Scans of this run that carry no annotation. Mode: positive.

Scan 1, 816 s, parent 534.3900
{"masses": [57.9881,71.0842,73.0285,78.0008,85.1026,85.1069,90.9988,97.0989,105.0012,106.0114,106.9982,113.1386,161.0277,179.0262,180.0172,186.1984,207.1045,211.2051,229.1969,242.2124,259.1267,271.2414,274.2000,282.2701,328.1850,346.2099,347.2144,416.3871,418.0885,430.3504,450.2754,489.4553,494.2499,506.4433,534.3962],
 "heights": [6,6,5,7,15,6,5,5,43,7,100,7,16,7,6,9,12,6,5,5,5,7,5,6,5,8,17,6,13,5,5,6,17,7,8]}

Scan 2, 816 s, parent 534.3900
{"masses": [71.0884,72.0857,73.0288,79.0019,85.0962,85.1076,86.1109,99.1157,101.0988,105.0048,106.0073,106.9942,107.0007,107.0072,108.0025,111.0834,111.1172,111.1234,115.0232,123.0121,132.0880,144.0709,169.1922,224.9475,224.9548,275.1816,276.1879,341.2413,347.2007,347.2143,357.2504,450.2736,488.4265,494.2534,494.2752,516.4171],
 "heights": [28,10,12,5,8,5,5,6,7,100,7,26,61,25,15,9,6,9,7,6,6,9,6,6,19,7,8,7,7,9,6,6,9,18,9,7]}

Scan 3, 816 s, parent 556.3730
{"masses": [85.0981,89.0496,89.0613,133.0824,133.0909,191.1379,262.1126,264.2081,295.1722,314.1867,315.1804,316.1749,316.1913,325.1585,357.2666,371.2151,417.0496,431.3446,520.3644,538.4297,539.5557],
 "heights": [8,13,17,23,12,22,7,10,8,51,100,85,40,11,8,8,9,16,7,7,24]}

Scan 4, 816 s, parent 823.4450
{"masses": [117.0907,244.2354,438.3085,535.3428,605.8552,659.4283,661.4222,720.9208,777.9886,787.0618,787.5381,817.9078,823.4444],
 "heights": [1,1,1,1,1,1,1,1,1,1,1,1,100]}

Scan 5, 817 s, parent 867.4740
{"masses": [123.1185,131.0675,149.1298,155.1041,161.1321,253.2870,280.1605,298.7432,327.2491,407.2899,409.0703,412.3433,473.2691,532.3613,606.4523,630.2822,682.9741,733.4315,739.5043,747.5037,867.4744],
 "heights": [1,1,1,1,1,1,2,1,1,1,1,1,1,1,1,1,1,1,1,1,100]}

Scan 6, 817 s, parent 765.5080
{"masses": [97.0607,101.0576,115.0750,117.0864,117.0976,166.1301,175.1450,187.1682,231.1615,281.0688,291.1631,291.2128,313.2010,330.2472,357.7582,382.2532,389.2829,393.3909,407.3015,408.3079,421.1530,499.3074,509.4836,613.2584,670.4650,693.4548,747.4597],
 "heights": [60,56,62,40,70,92,36,36,100,56,62,58,56,72,62,54,38,52,60,56,36,36,36,46,62,70,36]}

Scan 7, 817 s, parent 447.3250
{"masses": [57.0689,71.0859,85.1030,85.1073,91.0288,99.1173,109.1035,120.0698,144.1402,147.0712,147.1113,149.0170,149.0265,155.0050,216.1524,225.1326,271.2723,307.2080,318.2903,344.1447,406.3210,406.3947,407.3462,431.0659],
 "heights": [6,12,5,13,6,6,7,8,29,7,11,47,100,11,6,6,7,6,8,6,9,10,6,9]}

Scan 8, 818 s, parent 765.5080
{"masses": [101.0563,108.0882,115.0747,117.0970,175.1351,204.1562,233.1782,234.1886,253.2045,286.1446,288.1658,347.2306,421.3277,449.3062,453.1802,467.3899,541.3738,556.4155,562.2561,574.9158,619.4825,675.4923,748.5692,765.5182],
 "heights": [4,2,4,5,2,2,2,2,2,2,2,2,3,2,2,2,2,2,2,2,2,3,4,100]}

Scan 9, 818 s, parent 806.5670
{"masses": [59.0508,81.0282,117.0335,117.0837,117.0913,146.0698,175.1383,176.1391,186.1227,215.1369,215.1514,219.1587,233.1689,234.1814,255.2321,273.1835,283.2578,302.7070,331.2126,336.1519,488.3427,538.3535,564.3891,708.7289,772.0216],
 "heights": [55,28,25,25,100,32,55,37,55,30,75,37,28,76,28,25,28,28,32,35,39,35,41,28,28]}

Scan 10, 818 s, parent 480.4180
{"masses": [83.0846,86.1000,89.0620,95.0877,98.0950,109.1041,110.0996,133.0798,133.0915,137.1316,138.0913,139.0912,151.0981,156.0957,156.1043,156.1159,157.1085,164.1499,177.1136,224.1669,225.1647,238.1764,238.1871,239.1680,239.1779,262.2163,314.2949,318.1567,318.1668,318.1795,319.1552,327.0842,348.2297,441.1302,441.3081,443.4210],
 "heights": [4,6,5,4,4,7,18,5,17,5,100,4,4,4,6,9,6,6,6,5,5,19,19,7,5,6,6,6,6,6,4,12,7,7,7,7]}

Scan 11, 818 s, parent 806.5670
{"masses": [99.0863,117.0975,157.1066,160.1446,175.1300,186.1127,186.1246,199.1274,215.1450,234.1837,331.2090,333.2254,359.2218,399.3740,418.3789,419.2798,435.2417,546.3730,567.4910,614.8128,647.4507,653.4079,760.5969,771.4946,779.1790,791.9891],
 "heights": [30,100,30,21,24,15,13,14,13,16,15,16,30,12,13,11,15,13,16,13,11,18,21,21,26,12]}

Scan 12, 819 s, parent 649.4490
{"masses": [130.1648,211.0790,223.0639,227.2087,231.1535,318.2524,428.3070,440.3738,449.2724,449.2961,454.4005,457.3465,467.3874,481.2685,494.3463,501.1333,525.3795,533.3873,552.1989,590.4269,637.8176,649.4508],
 "heights": [6,6,16,7,6,8,5,5,12,6,12,6,7,5,6,10,6,6,5,6,5,100]}

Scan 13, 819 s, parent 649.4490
{"masses": [83.0934,166.0159,211.0891,218.1906,253.3034,271.3145,280.2207,300.1601,394.2195,396.9301,404.2038,439.3783,445.3071,449.2857,457.3735,466.3112,497.4737,535.4208,565.3199,568.3468,577.4255,609.4673],
 "heights": [46,50,38,40,100,40,48,77,37,71,38,35,42,88,44,44,38,38,58,42,37,63]}

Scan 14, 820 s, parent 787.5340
{"masses": [117.0905,173.1277,271.1974,320.1620,369.3694,439.2744,486.2900,492.9314,547.4669,561.3630,578.2124,623.0536,659.5601,695.4044,706.9668,724.5563,742.5378,743.0922,770.5638,787.5296],
 "heights": [6,3,3,3,4,3,3,4,4,3,3,2,4,2,3,5,2,3,3,100]}

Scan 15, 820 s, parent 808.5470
{"masses": [137.0565,163.0745,175.1306,233.1704,265.2519,282.2828,408.1026,421.3489,457.2667,459.2747,473.4665,480.3622,495.6615,497.3995,512.4189,521.4526,531.4735,554.3538,604.4404,724.5594,729.5217,744.6805,749.5327,754.9976,758.4896,773.5563,775.5266],
 "heights": [53,73,100,50,80,63,48,45,50,73,60,45,75,48,65,58,45,50,53,50,48,65,53,60,73,45,45]}

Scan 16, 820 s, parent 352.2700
{"masses": [150.0838,163.1571,177.0900,198.1251,217.1935,261.2532,265.1379,279.1009,282.1314,294.3031,330.3268,352.2748],
 "heights": [65,42,40,63,40,35,40,42,35,65,50,100]}

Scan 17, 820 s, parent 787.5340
{"masses": [175.1405,234.1721,291.2256,297.2338,369.2912,407.3020,441.2407,447.3120,447.7904,483.9946,503.4071,519.5450,550.2391,588.7016,619.8897,622.2675,643.4311,647.4225,659.3994,688.2187,696.3582,702.1346,732.2338,742.4932,752.5137,769.6068,787.5425],
 "heights": [1,1,1,1,1,1,1,1,1,1,1,1,1,1,3,3,1,1,1,1,1,5,1,1,1,2,100]}

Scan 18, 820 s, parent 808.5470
{"masses": [149.1368,187.1255,203.0747,369.2069,376.2892,388.2436,422.3736,423.3803,504.1635,510.3730,623.9869,673.3565,675.1893,725.0896,808.5556],
 "heights": [2,4,3,3,2,2,3,5,2,3,2,2,4,4,100]}

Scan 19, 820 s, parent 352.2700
{"masses": [85.1038,136.0830,157.0909,174.1343,181.0757,182.9921,190.1620,192.0998,203.1003,211.1479,228.1707,253.1797,255.1958,272.1029,309.2374,334.2280,352.2720],
 "heights": [71,57,66,63,89,54,51,69,54,77,94,57,69,86,100,60,89]}

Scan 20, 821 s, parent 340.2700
{"masses": [74.0970,87.0521,109.0991,170.0983,203.1878,221.0763,228.0862,242.0204,243.0844,247.1838,268.1168,270.1238,281.0452,300.1805,301.0812,312.3372],
 "heights": [41,100,33,31,30,28,33,41,47,30,28,28,30,83,47,34]}

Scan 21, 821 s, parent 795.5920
{"masses": [115.0771,117.0881,117.0945,137.1028,173.1237,175.1306,175.1382,233.1817,256.1263,282.2196,343.2351,389.2637,407.3141,411.3355,426.3149,435.3576,454.3336,465.3354,492.3456,517.3156,541.3834,577.4775,605.5611,610.8672,658.5057,701.6051,713.3152,725.8759,750.5322,778.6578],
 "heights": [100,68,31,30,41,93,46,79,30,31,31,39,33,30,36,34,30,31,48,33,33,33,39,30,64,30,72,41,38,59]}

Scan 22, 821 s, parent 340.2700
{"masses": [67.0560,102.0912,158.1020,159.1286,213.1529,254.0974,264.1870,267.0264,281.0429,285.2246],
 "heights": [68,54,44,73,56,100,44,90,51,46]}

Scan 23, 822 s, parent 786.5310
{"masses": [233.1850,385.2466,481.3727,607.8633,786.5356],
 "heights": [1,1,1,1,100]}

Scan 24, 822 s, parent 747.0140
{"masses": [101.0506,101.0566,101.0915,102.0629,145.0998,159.1076,176.1320,199.1471,207.1233,207.1390,233.1684,253.1462,294.1934,309.2278,381.2513,394.1914,423.3018,472.3171,473.4028,547.3430,548.3386,559.4278,638.5237,645.1864,706.5684,729.5328,730.5901],
 "heights": [24,84,18,37,18,23,16,20,100,41,16,22,29,16,19,20,30,24,17,31,19,22,17,16,22,21,20]}

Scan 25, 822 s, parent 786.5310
{"masses": [117.0995,639.2458,719.3104,786.5377],
 "heights": [1,1,1,100]}

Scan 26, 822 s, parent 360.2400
{"masses": [99.0434,100.0822,156.1967,161.0410,162.1357,208.1036,263.1691,268.2765,287.2035,302.1013,302.1878,317.2179,325.9921,343.0252,344.3061,345.2401,360.2419],
 "heights": [36,23,26,26,28,26,26,30,31,30,23,56,32,34,23,26,100]}

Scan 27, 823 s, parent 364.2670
{"masses": [98.9849,119.0880,161.1349,223.9747,238.9301,240.1809,245.1209,265.1811,277.1119,277.1317,279.2034,292.2073,308.1351,324.9737,337.1934,347.1903],
 "heights": [50,50,38,44,44,38,38,38,50,40,69,71,56,100,38,54]}

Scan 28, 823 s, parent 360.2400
{"masses": [98.1039,117.0593,118.0517,139.0663,191.0963,203.1771,217.1010,268.2943,278.1545,325.9870,345.1604],
 "heights": [70,41,57,63,48,39,39,46,52,46,100]}

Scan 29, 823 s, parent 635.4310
{"masses": [59.0500,95.0824,100.1229,121.1003,163.1130,169.0471,180.1400,199.1686,228.1290,294.2442,311.2436,347.0689,366.3223,392.2663,407.2316,467.4347,468.4161,491.4165,518.4604,523.3636,537.9309,590.4787,607.3463,608.3663,609.4052,617.4640],
 "heights": [25,23,35,27,24,54,32,33,25,24,23,25,30,23,47,100,42,34,23,23,43,25,35,28,24,27]}

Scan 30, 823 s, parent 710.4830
{"masses": [74.0989,266.1421,445.2778,485.4560,516.6514,536.2859,551.8438,553.3113,553.3370,555.3207,560.9838,579.5084,591.3475,591.3828,591.4019,592.3494,593.3762,598.4478,609.3430,609.3779,610.3837,610.4651,611.4016,647.4208,648.4189,648.4417,649.4337,652.7630,665.4363,665.4957,666.4384,667.4396,667.4639,710.4886],
 "heights": [2,2,3,4,2,2,2,7,3,3,2,4,8,2,3,5,6,4,3,37,25,3,4,100,22,17,6,2,98,2,53,7,4,7]}

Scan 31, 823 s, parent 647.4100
{"masses": [163.1457,165.1623,211.1117,294.0617,329.1653,341.3481,348.2605,362.1624,364.3487,401.3017,422.9744,423.1679,445.0324,448.2660,475.3551,479.2524,514.3383,535.2946,548.4401,557.4423,578.0699,603.5267,607.3761,611.4399,635.8728],
 "heights": [48,59,62,50,100,48,62,43,45,69,45,48,48,43,52,50,55,43,48,43,55,43,64,79,43]}

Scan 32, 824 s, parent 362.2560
{"masses": [81.0745,159.1143,172.9184,236.1567,254.1024,265.1822,306.1905,319.1127,320.2389,322.0685,333.2579,336.2509,345.1570,360.2746],
 "heights": [46,49,33,29,29,33,27,100,27,30,63,30,26,43]}

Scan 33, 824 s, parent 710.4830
{"masses": [143.0215,149.0995,177.1137,278.1875,313.3102,359.1307,411.2511,453.1759,458.8001,470.3229,526.4190,528.8918,534.1743,535.3018,553.3109,554.3132,576.5342,591.3607,609.3728,610.3727,610.4141,610.4737,611.3713,613.3625,647.4117,647.4357,648.4238,648.4505,649.4464,652.5118,665.4271,665.4700,666.4368,667.4659,668.4324,710.4901],
 "heights": [5,3,4,7,4,7,4,4,3,4,3,3,4,14,28,6,4,35,36,25,14,3,4,5,80,87,48,34,4,6,100,5,69,6,3,16]}

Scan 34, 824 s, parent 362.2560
{"masses": [151.1060,162.1450,194.0454,208.1031,215.0884,220.1210,223.1212,229.1855,251.0481,266.8784,279.1065,307.2357,320.1654,320.2314,320.3345,321.0545,347.2788],
 "heights": [34,36,52,33,44,30,30,30,33,48,31,36,100,36,34,33,28]}

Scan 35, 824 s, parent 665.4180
{"masses": [138.1373,168.1359,234.1608,239.1526,307.2147,385.3454,423.1661,439.1855,441.1871,462.3065,462.3405,494.3744,497.2383,497.2581,524.3297,527.0670,535.2880,536.2835,536.3104,553.3018,554.3255,554.3535,556.4801,591.3618,592.3597,604.4796,609.3646,609.3850,610.3652,610.3912,628.5417,641.4815,647.4047,647.4272,648.4361,665.4172],
 "heights": [7,6,5,6,6,6,6,6,5,5,5,5,8,8,5,6,10,17,10,19,6,6,7,100,22,15,11,24,5,15,5,12,37,71,65,44]}

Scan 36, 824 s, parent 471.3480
{"masses": [122.0718,123.1193,147.0749,149.0462,165.0910,166.0923,177.8753,207.1030,208.1012,219.1363,221.1250,247.1238,247.1327,273.1644,315.1549,339.1837,408.2689,427.3409,430.3235,431.3843,454.2844,461.7952],
 "heights": [7,6,5,5,20,6,6,100,6,11,6,11,13,5,13,5,6,5,5,5,6,5]}

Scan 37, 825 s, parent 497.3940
{"masses": [89.0557,111.0769,133.0909,199.0786,222.1508,259.2385,290.1824,291.1726,416.2494,421.1642,423.2145,428.3678,441.3223,452.4003,457.3185,457.3390,457.3726,468.8316,479.3688,488.0770],
 "heights": [33,33,100,34,57,59,34,34,31,31,33,36,47,41,31,36,100,36,33,52]}

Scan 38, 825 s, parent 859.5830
{"masses": [229.0998,234.1725,355.0716,416.3031,418.2959,431.3251,441.2823,480.3203,512.5828,533.3627,538.2779,543.2859,545.2053,551.3931,585.3678,633.2890,727.2704,742.5306,831.5758,859.5856],
 "heights": [2,5,3,3,3,5,3,3,6,7,2,6,4,3,4,2,2,3,4,100]}

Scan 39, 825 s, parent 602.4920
{"masses": [93.0738,131.0733,175.1535,234.1509,308.3043,320.2565,335.2706,341.2672,409.7421,519.9446,548.3530,584.5737],
 "heights": [59,36,41,33,41,100,39,90,36,41,30,33]}

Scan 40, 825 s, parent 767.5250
{"masses": [200.1207,297.2758,300.2643,357.3279,368.4189,411.3382,424.2982,468.3879,474.3290,475.3305,489.8154,522.8609,551.5400,564.4663,600.3672,624.4315,637.4559,646.9896,713.0409,767.5298],
 "heights": [1,2,1,1,1,2,1,1,1,2,1,3,3,2,3,1,1,2,1,100]}

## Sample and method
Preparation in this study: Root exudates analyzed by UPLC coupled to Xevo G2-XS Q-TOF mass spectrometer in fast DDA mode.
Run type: pooled QC
Dataset: CoverCrop RootExudates LCMS/MS DDA
Accession: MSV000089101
